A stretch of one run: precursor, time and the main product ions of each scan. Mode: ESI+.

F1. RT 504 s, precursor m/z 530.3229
217.0971 [95] | 218.1283 [160] | 220.0714 [151] | 251.2005 [54] | 262.1179 [999] | 263.1205 [176] | 530.3254 [148]

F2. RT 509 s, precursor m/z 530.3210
176.0815 [108] | 217.0966 [68] | 218.1278 [82] | 220.0727 [105] | 234.1237 [57] | 244.1114 [37] | 245.1367 [30] | 251.2001 [52] |
262.1185 [999] | 263.1209 [134] | 300.2048 [32]

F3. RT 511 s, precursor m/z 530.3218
153.1268 [14] | 155.1117 [22] | 158.1165 [16] | 173.1063 [21] | 176.0810 [81] | 202.0596 [24] | 217.0962 [45] | 218.1281 [111] |
220.0717 [92] | 221.0749 [22] | 225.1021 [14] | 234.1227 [63] | 262.0926 [16] | 262.1186 [999] | 263.1209 [139] | 277.2151 [15] |
513.3124 [16] | 530.3236 [124]

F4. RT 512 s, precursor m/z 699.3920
511.2916 [50] | 699.3912 [999]

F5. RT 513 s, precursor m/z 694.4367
184.0717 [51] | 189.1115 [48] | 217.1930 [53] | 227.1274 [341] | 228.1298 [70] | 235.2051 [126] | 243.1222 [47] | 245.1386 [999] |
246.1418 [137] | 309.2422 [656] | 310.2429 [75] | 479.3360 [478] | 480.3387 [136]

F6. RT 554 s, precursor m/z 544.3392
161.1320 [34] | 187.1321 [36] | 217.0968 [39] | 218.1281 [124] | 220.0738 [69] | 234.1271 [46] | 244.1085 [35] | 262.0907 [49] |
262.1176 [999] | 263.1214 [110] | 276.1341 [67] | 299.2566 [65] | 544.3369 [164]

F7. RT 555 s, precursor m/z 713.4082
327.0747 [53] | 485.3958 [155] | 486.3913 [56] | 511.2847 [51] | 711.4009 [47] | 713.4085 [999]

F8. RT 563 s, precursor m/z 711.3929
245.1384 [23] | 246.1448 [17] | 259.1538 [36] | 373.1963 [18] | 443.1904 [28] | 495.3648 [17] | 509.2726 [37] | 510.2688 [19] |
511.2829 [22] | 711.3922 [999]

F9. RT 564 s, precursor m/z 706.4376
155.1074 [150] | 185.1177 [31] | 189.1146 [29] | 203.1247 [46] | 223.2067 [45] | 227.1270 [148] | 228.1301 [42] | 233.1908 [36] |
245.1375 [77] | 251.2003 [250] | 259.1534 [615] | 260.1577 [64] | 269.2102 [80] | 309.2413 [44] | 325.2372 [728] | 326.2420 [74] |
327.2501 [69] | 495.3329 [117] | 509.3474 [999] | 510.3510 [333] | 510.4156 [43] | 511.3573 [57]

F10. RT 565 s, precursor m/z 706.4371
153.0902 [29] | 155.1073 [31] | 189.1118 [30] | 203.1255 [39] | 227.1271 [150] | 233.1906 [22] | 245.1387 [22] | 251.2003 [205] |
252.2032 [71] | 259.1538 [596] | 260.1561 [51] | 269.2139 [22] | 309.2418 [33] | 325.2366 [591] | 326.2408 [85] | 327.2524 [52] |
479.3388 [23] | 495.3325 [146] | 496.3363 [28] | 509.3474 [999] | 510.3510 [264] | 511.3599 [52]

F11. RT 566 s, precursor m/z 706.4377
189.1144 [46] | 203.1267 [82] | 227.1276 [342] | 251.2000 [189] | 252.2018 [45] | 259.1532 [726] | 325.2391 [462] | 327.2502 [87] |
495.3293 [105] | 509.3468 [999] | 510.3473 [195]

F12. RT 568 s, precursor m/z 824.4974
170.1167 [104] | 171.1212 [11] | 227.1268 [16] | 244.1544 [191] | 245.1580 [12] | 313.2739 [277] | 314.2771 [44] | 482.3843 [999] |
483.3873 [251] | 484.3886 [31] | 500.3944 [50] | 501.3976 [14]

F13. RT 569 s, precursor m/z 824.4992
170.1178 [88] | 188.1294 [11] | 244.1541 [154] | 245.1569 [11] | 313.2735 [268] | 314.2767 [57] | 482.3838 [999] | 483.3872 [248] |
484.3909 [30] | 500.3948 [59] | 501.4009 [16]

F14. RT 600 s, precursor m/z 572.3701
155.1060 [54] | 189.1128 [56] | 218.1281 [173] | 220.0712 [88] | 239.2348 [274] | 257.2475 [73] | 262.1184 [999] | 263.1225 [215] |
313.2735 [679] | 314.2761 [47] | 515.3207 [178] | 572.3683 [161]

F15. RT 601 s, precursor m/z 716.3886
187.1390 [40] | 199.0965 [222] | 217.1068 [821] | 218.1115 [53] | 313.2732 [999] | 314.2761 [154] | 425.1103 [51] | 443.1229 [55] |
455.3372 [692] | 456.3431 [163] | 465.2549 [56] | 539.2840 [68]

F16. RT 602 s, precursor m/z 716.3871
161.0795 [50] | 165.0596 [32] | 199.0957 [248] | 209.0103 [33] | 217.1067 [837] | 218.1098 [71] | 239.2377 [49] | 242.1374 [36] |
313.2451 [34] | 313.2732 [999] | 314.2770 [180] | 425.1110 [67] | 443.1211 [152] | 455.3369 [731] | 456.3414 [250] | 457.3377 [40] |
465.2513 [50] | 522.4500 [35] | 539.2888 [87] | 540.2894 [33] | 540.4579 [32] | 663.3433 [38]

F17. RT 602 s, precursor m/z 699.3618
161.0780 [60] | 190.9978 [44] | 199.0967 [217] | 217.1074 [859] | 218.1111 [44] | 239.2347 [88] | 313.2732 [999] | 314.2789 [155] |
315.2782 [47] | 425.1101 [156] | 443.1200 [44] | 455.3372 [658] | 456.3385 [133] | 539.2896 [56] | 663.3398 [48]

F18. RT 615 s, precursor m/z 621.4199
185.1170 [15] | 203.1277 [268] | 204.1317 [30] | 239.2362 [140] | 257.2477 [12] | 313.2737 [999] | 314.2775 [214] | 315.2817 [11] |
331.2856 [11] | 441.3573 [348] | 442.3616 [137] | 443.3615 [10]

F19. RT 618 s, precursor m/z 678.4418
151.0754 [49] | 169.0852 [60] | 187.0972 [59] | 239.2355 [23] | 243.1221 [569] | 244.1249 [42] | 313.2734 [540] | 314.2775 [78] |
481.3526 [999] | 482.3558 [232] | 483.3615 [21]

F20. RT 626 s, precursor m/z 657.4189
313.2725 [25] | 371.1646 [13] | 401.1800 [37] | 497.3079 [101] | 498.3130 [45] | 657.4182 [999]

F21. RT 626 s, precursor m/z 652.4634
199.1330 [32] | 217.1079 [36] | 217.1428 [504] | 218.1459 [24] | 239.2356 [203] | 240.2396 [29] | 313.2740 [999] | 314.2774 [140] |
331.2817 [37] | 355.2823 [23] | 455.3737 [960] | 456.3766 [280]

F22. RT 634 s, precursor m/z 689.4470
151.1105 [99] | 169.1245 [54] | 197.1161 [35] | 215.1282 [55] | 239.2341 [45] | 253.1429 [941] | 254.1481 [78] | 259.1525 [30] |
271.1545 [584] | 272.1593 [94] | 273.1759 [20] | 311.2603 [22] | 313.2739 [698] | 314.2764 [76] | 480.4391 [37] | 496.4359 [292] |
497.4441 [25] | 509.3471 [23] | 509.3831 [999] | 510.3871 [231] | 511.3840 [39] | 514.4504 [23]

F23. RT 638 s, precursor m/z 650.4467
159.1008 [49] | 207.1758 [10] | 215.1271 [678] | 216.1310 [73] | 239.2373 [22] | 313.2734 [999] | 314.2762 [180] | 315.2825 [12] |
453.3571 [824] | 454.3606 [168] | 455.3634 [13]

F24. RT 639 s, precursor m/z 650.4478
159.1018 [34] | 211.1304 [16] | 215.1275 [405] | 216.1321 [67] | 231.1218 [85] | 239.2378 [25] | 257.2461 [16] | 312.8894 [16] |
313.0982 [15] | 313.2735 [999] | 314.2768 [182] | 453.3573 [521] | 454.3619 [133] | 455.3665 [21] | 469.3517 [52] | 470.3553 [19]

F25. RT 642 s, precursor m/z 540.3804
149.0354 [22] | 169.1201 [19] | 173.1066 [21] | 176.0817 [62] | 202.0607 [59] | 217.0975 [55] | 218.1286 [101] | 220.0711 [132] |
234.1232 [45] | 262.1183 [999] | 263.1209 [125] | 313.2748 [24] | 540.3778 [86]

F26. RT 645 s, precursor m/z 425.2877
149.0220 [272] | 149.0944 [9] | 150.0269 [10] | 167.0329 [19] | 247.1722 [9] | 263.1262 [9] | 425.2868 [999]

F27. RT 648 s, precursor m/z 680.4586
157.0854 [22] | 171.1030 [20] | 189.1107 [27] | 213.1122 [32] | 239.2376 [16] | 245.1383 [444] | 246.1406 [32] | 313.2735 [999] |
314.2766 [157] | 469.3528 [18] | 483.3678 [440] | 484.3703 [112]

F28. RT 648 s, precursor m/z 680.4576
157.0868 [18] | 171.1007 [22] | 175.0983 [30] | 187.1326 [11] | 189.1112 [40] | 213.1111 [32] | 242.8260 [10] | 243.1593 [92] |
244.1605 [22] | 245.1382 [430] | 246.1418 [23] | 275.2793 [11] | 313.2738 [999] | 314.2767 [185] | 315.2775 [13] | 469.3519 [12] |
481.3893 [63] | 482.3908 [52] | 483.3679 [371] | 484.3705 [92] | 485.3750 [20]

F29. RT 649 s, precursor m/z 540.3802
173.1352 [28] | 217.0996 [30] | 218.1267 [128] | 220.0717 [53] | 234.1248 [24] | 262.1184 [999] | 263.1218 [125] | 287.0081 [42] |
540.3793 [66]

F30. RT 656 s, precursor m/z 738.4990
185.1166 [11] | 203.1262 [31] | 227.1270 [46] | 259.1535 [642] | 260.1567 [83] | 313.2737 [999] | 314.2762 [151] | 315.2794 [13] |
483.3656 [27] | 497.3837 [495] | 498.3876 [142] | 499.3900 [28]

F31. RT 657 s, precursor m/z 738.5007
153.0917 [11] | 171.0992 [11] | 189.1120 [20] | 203.1266 [22] | 204.1307 [14] | 227.1276 [61] | 259.1533 [618] | 260.1570 [75] |
313.2741 [999] | 314.2776 [147] | 483.3700 [32] | 497.3833 [501] | 498.3878 [193] | 499.3896 [14] | 539.4175 [11]

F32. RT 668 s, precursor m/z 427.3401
149.0221 [67] | 183.1409 [53] | 219.2073 [46] | 425.2879 [251] | 425.3211 [58] | 427.3399 [999]

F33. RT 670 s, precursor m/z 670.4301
161.0706 [106] | 235.1085 [547] | 236.1122 [116] | 237.1062 [37] | 239.2367 [46] | 313.2734 [999] | 314.2775 [175] | 355.0669 [70] |
473.3397 [636] | 474.3419 [124] | 475.3380 [131] | 507.3971 [38]

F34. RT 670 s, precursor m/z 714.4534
161.0718 [42] | 235.1092 [871] | 236.1130 [131] | 237.1073 [139] | 238.1106 [34] | 274.1868 [36] | 313.2742 [999] | 314.2762 [127] |
473.3399 [928] | 474.3434 [317] | 475.3374 [220] | 476.3389 [71]

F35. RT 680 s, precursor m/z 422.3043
171.1384 [406] | 172.1409 [78] | 376.2997 [999] | 377.3060 [158] | 404.2949 [134] | 405.2953 [42]

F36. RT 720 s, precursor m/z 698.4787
385.1778 [76] | 522.4476 [122] | 523.4561 [76] | 696.5012 [126] | 698.4818 [999]

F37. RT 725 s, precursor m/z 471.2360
156.9857 [32] | 162.9965 [230] | 469.3123 [35] | 471.2350 [999]

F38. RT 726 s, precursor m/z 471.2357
151.9664 [31] | 162.9977 [150] | 235.0176 [35] | 370.1641 [31] | 391.2799 [33] | 471.2361 [999]

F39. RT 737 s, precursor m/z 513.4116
162.9977 [125] | 513.4124 [999]

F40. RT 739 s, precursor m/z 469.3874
162.9977 [316] | 385.1783 [61] | 467.3736 [48] | 469.3863 [999]

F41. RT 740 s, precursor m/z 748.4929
510.4878 [93] | 511.4919 [23] | 528.5008 [135] | 730.4789 [25] | 748.4928 [999]

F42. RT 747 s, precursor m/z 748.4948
226.9490 [21] | 244.2242 [36] | 303.0083 [32] | 510.4865 [111] | 523.3669 [25] | 528.4980 [106] | 529.4987 [34] | 730.4877 [37] |
748.4939 [999]

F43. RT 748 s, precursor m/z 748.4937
510.4866 [93] | 528.4982 [176] | 686.5182 [26] | 730.4850 [27] | 748.4944 [999]

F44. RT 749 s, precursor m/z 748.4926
278.9165 [26] | 510.4888 [107] | 511.4925 [35] | 523.3585 [45] | 528.4986 [139] | 529.5025 [46] | 730.4873 [59] | 748.4952 [999]

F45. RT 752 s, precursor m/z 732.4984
494.4913 [93] | 507.3674 [183] | 512.5015 [196] | 732.4981 [999]

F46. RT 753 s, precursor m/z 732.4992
494.4900 [102] | 507.3673 [132] | 512.5018 [144] | 513.5058 [51] | 732.5001 [999]

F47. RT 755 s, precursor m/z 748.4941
244.2279 [31] | 284.2913 [28] | 298.9729 [30] | 510.4866 [87] | 511.4917 [34] | 523.3600 [57] | 528.4981 [128] | 630.3113 [27] |
748.4924 [999]

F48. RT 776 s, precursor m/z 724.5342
550.4841 [25] | 685.4366 [20] | 724.5331 [999]

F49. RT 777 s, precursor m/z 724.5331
499.3162 [37] | 550.4782 [61] | 685.4312 [67] | 724.5336 [999]

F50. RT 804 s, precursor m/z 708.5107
439.2015 [56] | 495.2664 [164] | 496.2672 [96] | 511.4882 [47] | 551.3278 [641] | 552.3307 [185] | 553.3300 [51] | 607.3907 [999] |
608.3955 [302] | 663.4526 [732] | 664.4599 [240] | 665.4586 [60]

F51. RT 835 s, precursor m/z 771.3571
147.1174 [49] | 227.1263 [60] | 253.1427 [140] | 271.1529 [105] | 272.1546 [68] | 313.2733 [529] | 314.2760 [90] | 453.3548 [74] |
465.2525 [69] | 479.1621 [69] | 497.1666 [42] | 508.4015 [50] | 509.3474 [43] | 509.3825 [163] | 510.3893 [112] | 511.3640 [77] |
511.4040 [91] | 539.2842 [66] | 547.3970 [43] | 583.2510 [71] | 769.3458 [67] | 771.3556 [999]

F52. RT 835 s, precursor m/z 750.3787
211.0941 [23] | 230.9921 [26] | 239.2365 [18] | 267.1246 [23] | 285.1283 [25] | 313.2748 [50] | 314.2819 [21] | 353.2741 [20] |
493.1308 [42] | 494.1378 [17] | 505.3489 [23] | 506.3562 [16] | 507.3684 [22] | 511.1432 [88] | 512.1550 [36] | 523.3611 [999] |
524.3641 [390] | 525.3674 [88] | 579.2806 [25] | 731.3611 [21] | 732.3689 [25] | 750.3759 [69]

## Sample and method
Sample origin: Synechococcus sp.
Mass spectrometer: maXis
Study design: Interlaboratory ring trial of non-targeted LC-MS/MS of dissolved organic matter (DOM) from seawater and a cyanobacterial (algal) extract. Samples were mixed in predefined proportions and spiked with standards, then analysed in many laboratories to test comparability of data.
Preparation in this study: Seawater DOM extracted on PPL cartridges, mixed with Synechococcus extract at set ratios, dried, redissolved in 200 uL 50% methanol; C18 UHPLC, water/acetonitrile 0.1% formic acid gradient, positive mode DDA on maXis.
Material: algae extract only (Synechococcus)
Extract: PPL solid phase extract in 50% methanol
Method: positive mode, MS2, maXis
Study: DOM LCMS Interlab Ring Trial - Lab 10
Keywords: Interlab DOM LCMS ring trial
Accession: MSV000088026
